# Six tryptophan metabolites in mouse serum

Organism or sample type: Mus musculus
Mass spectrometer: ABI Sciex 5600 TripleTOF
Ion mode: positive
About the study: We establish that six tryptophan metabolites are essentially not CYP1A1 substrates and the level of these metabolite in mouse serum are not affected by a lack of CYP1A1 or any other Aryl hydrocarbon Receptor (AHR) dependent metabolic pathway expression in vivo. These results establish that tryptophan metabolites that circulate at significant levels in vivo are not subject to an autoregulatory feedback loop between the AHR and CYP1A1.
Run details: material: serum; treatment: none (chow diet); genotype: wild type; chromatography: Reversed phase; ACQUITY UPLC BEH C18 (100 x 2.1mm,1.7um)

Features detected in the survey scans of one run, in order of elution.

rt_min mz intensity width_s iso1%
5.57 391.2826 4.8e2 26 -
5.57 166.0846 3.3e2 16 -
5.57 332.0917 2.4e2 21 -
5.57 665.3582 2.3e2 16 -
5.57 114.0901 2.1e2 10 -
5.57 574.2244 2.0e2 16 -
5.57 120.0804 1.8e2 18 -
5.57 191.0694 1.1e2 34 -
5.57 62.8659 6.4e1 23 -
5.61 77.3431 7.1e1 18 -
5.61 158.0945 5.5e1 21 -
5.66 312.2372 2.4e2 13 -
5.66 156.9656 7.4e1 39 -
5.70 309.2046 2.0e2 28 -
5.70 143.9582 6.4e1 23 -
5.74 153.0899 9.3e2 8 -
5.74 368.1728 8.8e2 13 -
5.74 749.4170 3.8e2 16 -
5.74 372.2198 3.2e2 21 -
5.74 477.3074 2.3e2 31 -
5.74 82.9963 2.1e2 62 -
5.74 235.0934 2.1e2 8 -
5.74 392.2863 2.0e2 39 -
5.74 236.9402 1.9e2 18 -
5.74 128.9502 1.8e2 122 -
5.74 303.1409 1.6e2 16 -
5.74 89.9393 1.5e2 36 -
5.74 84.9594 1.4e2 41 -
5.74 83.9965 1.2e2 88 -
5.74 134.0801 1.0e2 88 -
5.74 116.0707 9.7e1 21 -
5.79 596.3390 9.0e2 23 29
5.79 492.1970 1.7e2 16 -
5.79 56.0114 1.3e2 220 -
5.83 267.1193 5.8e2 10 -
5.83 265.1040 1.9e2 26 -
5.87 438.2369 2.7e2 16 -
5.87 434.1911 2.6e2 16 -
5.87 177.0901 1.1e2 52 -
5.92 499.2869 8.5e2 10 -
5.92 225.1089 6.7e2 8 -
5.92 167.1056 1.8e2 26 -
5.92 159.9626 1.4e2 47 -
5.92 182.9616 1.1e2 67 -
5.96 213.1092 7.7e2 16 -
5.96 195.0988 4.5e2 18 -
5.96 440.1935 4.2e2 21 -
5.96 395.1619 4.0e2 8 -
6.00 121.0641 1.1e3 8 -
6.00 811.2672 5.6e2 21 49
6.00 822.2538 4.1e2 16 94
6.00 191.0669 2.6e2 16 -
6.00 231.1230 2.0e2 16 -
6.00 620.7413 1.5e2 31 -
6.00 812.7658 8.2e1 18 -
6.00 249.1087 6.8e1 49 -
6.04 771.2860 1.0e3 18 62
6.04 181.0839 7.3e2 18 -
6.04 833.2476 3.4e2 21 -
6.04 782.2803 3.0e2 16 91
6.04 309.2026 2.2e2 21 -
6.04 860.4853 2.2e2 18 -
6.04 393.2926 1.6e2 18 -
6.04 505.2684 1.5e2 26 56
6.04 209.1167 1.4e2 39 -
6.04 336.1284 1.1e2 23 -
6.04 251.1253 5.8e1 16 -
6.04 229.1407 5.6e1 44 -
6.09 707.4048 1.1e3 10 73
6.09 837.7289 7.0e2 10 29
6.09 239.0874 6.6e2 10 -
6.09 140.0673 6.6e2 16 -
6.09 259.1513 4.6e2 10 -
6.09 267.1181 4.1e2 13 -
6.09 737.4155 4.0e2 26 28
6.09 838.2222 3.0e2 18 66
6.09 343.2161 2.6e2 18 -
6.09 199.0920 2.4e2 23 -
6.09 341.0931 1.9e2 31 -
6.09 775.4555 1.9e2 28 -
6.09 249.1839 1.4e2 88 -
6.09 664.3891 1.4e2 34 -
6.09 193.0831 1.1e2 21 -
6.09 261.1275 8.5e1 34 -
6.09 81.9367 7.5e1 16 -
6.13 283.1142 9.7e2 13 -
6.13 554.2352 8.9e2 10 -
6.13 253.1033 6.8e2 8 -
6.13 373.1483 5.0e2 10 -
6.13 243.1211 3.0e2 13 -
6.13 356.2647 2.8e2 8 -
6.13 275.1590 2.7e2 10 -
6.13 719.9239 2.0e2 16 -
6.13 279.1185 1.6e2 13 -
6.13 173.0780 1.6e2 28 -
6.13 594.3223 1.4e2 13 -
6.13 143.9575 8.8e1 49 -
6.17 197.1161 1.2e3 10 -
6.17 407.2237 1.2e3 10 -
6.17 215.1258 8.0e2 10 -
6.17 179.1053 7.1e2 8 -
6.17 483.2849 2.2e2 21 -
6.22 531.2739 7.5e2 16 -
6.22 412.2080 5.6e2 8 -
6.26 185.1144 2.8e2 13 -
6.26 194.1156 2.5e2 21 -
6.26 347.1664 2.0e2 16 -
6.26 237.1090 7.0e1 18 -
6.30 125.0590 5.1e2 16 -
6.30 626.2552 4.7e2 10 -
6.30 831.4896 1.3e2 16 -
6.30 516.7624 9.4e1 13 -
6.30 137.0954 7.1e1 18 -
6.30 126.9596 6.3e1 16 -
6.35 818.4744 5.4e2 23 57
6.35 183.0991 3.2e2 18 -
6.35 566.3279 2.6e2 13 -
6.35 533.2498 1.4e2 21 -
6.35 475.2876 1.3e2 18 -
6.35 211.0978 1.2e2 23 -
6.35 426.1753 1.2e2 18 -
6.35 460.2863 1.1e2 21 -
6.35 279.0905 1.0e2 60 -
6.35 972.5516 9.9e1 18 -
6.35 114.0910 6.2e1 18 -
6.39 208.0951 6.2e2 18 -
6.39 125.0951 4.9e2 18 -
6.39 255.0549 4.9e2 13 -
6.39 169.0841 3.0e2 18 -
6.39 205.0813 2.9e2 18 -
6.39 848.4865 2.8e2 26 81
6.39 143.1065 2.6e2 13 -
6.39 561.8129 2.2e2 16 -
6.39 398.7494 2.1e2 18 66
6.39 705.3962 2.0e2 13 -
6.39 539.3208 2.0e2 18 -
6.39 190.9322 1.9e2 62 -
6.39 538.8200 1.8e2 21 -
6.39 448.1594 1.7e2 16 -
6.39 886.5237 1.6e2 18 -
6.39 616.8376 1.4e2 21 -
6.39 356.2775 1.3e2 10 -
6.39 371.3143 1.3e2 21 -
6.39 602.3402 1.2e2 31 -
6.39 253.1040 1.0e2 23 -
6.39 164.9194 9.5e1 28 -
6.39 184.0578 9.0e1 28 -
6.39 116.0697 7.1e1 36 -
6.43 130.0644 3.4e2 21 -
6.43 856.3730 1.8e2 16 -
6.43 552.8076 1.5e2 18 -
6.48 139.0742 3.7e2 21 -
6.48 179.1061 3.5e2 13 -
6.48 223.1318 6.1e1 28 -
6.52 451.2492 7.0e2 10 -
6.52 616.3376 2.2e2 18 -
6.52 627.3291 2.0e2 23 -
6.52 942.5617 1.6e2 18 -
6.52 161.0950 1.5e2 67 -
6.52 624.3331 1.2e2 21 -
6.52 530.8215 1.1e2 28 -
6.52 221.0774 1.1e2 36 -
6.56 303.1767 7.0e2 18 -
6.56 929.5433 4.3e2 26 55
6.56 355.2309 2.8e2 13 -
6.56 372.2574 2.8e2 13 -
6.56 594.3555 2.5e2 16 76
6.56 476.2675 2.4e2 13 87
6.56 547.3091 2.0e2 44 -
6.56 650.8676 1.6e2 23 -
6.56 281.1352 1.3e2 10 -
6.56 782.4570 1.0e2 16 -
6.56 960.5543 1.0e2 39 -
6.61 285.1293 4.7e2 13 -
6.61 855.8654 4.7e2 13 -
6.61 454.7869 2.8e2 8 -
6.61 609.3409 2.6e2 23 -
6.61 350.2242 2.1e2 13 -
6.61 586.3569 2.0e2 16 -
6.61 608.8409 1.7e2 18 -
6.61 195.9120 1.1e2 31 -
6.61 392.2855 1.1e2 44 -
6.61 72.9366 9.1e1 67 -
6.61 678.3882 8.5e1 28 -
6.65 299.1444 1.3e3 10 19
6.65 721.4226 7.9e2 23 47
6.65 241.1424 5.2e2 23 -
6.65 672.3713 1.8e2 26 72
6.65 682.8643 1.2e2 18 -
6.69 509.8169 2.4e2 23 -
6.69 265.1036 2.1e2 31 -
6.69 199.0960 1.0e2 21 -
6.74 531.8007 3.6e2 23 88
6.74 649.8891 2.9e2 21 128
6.74 651.3593 2.5e2 13 -
6.74 727.9100 2.2e2 21 -
6.74 332.0919 1.7e2 28 -
6.74 697.4141 1.6e2 16 -
6.74 515.8188 1.4e2 23 76
6.74 317.1569 1.4e2 26 -
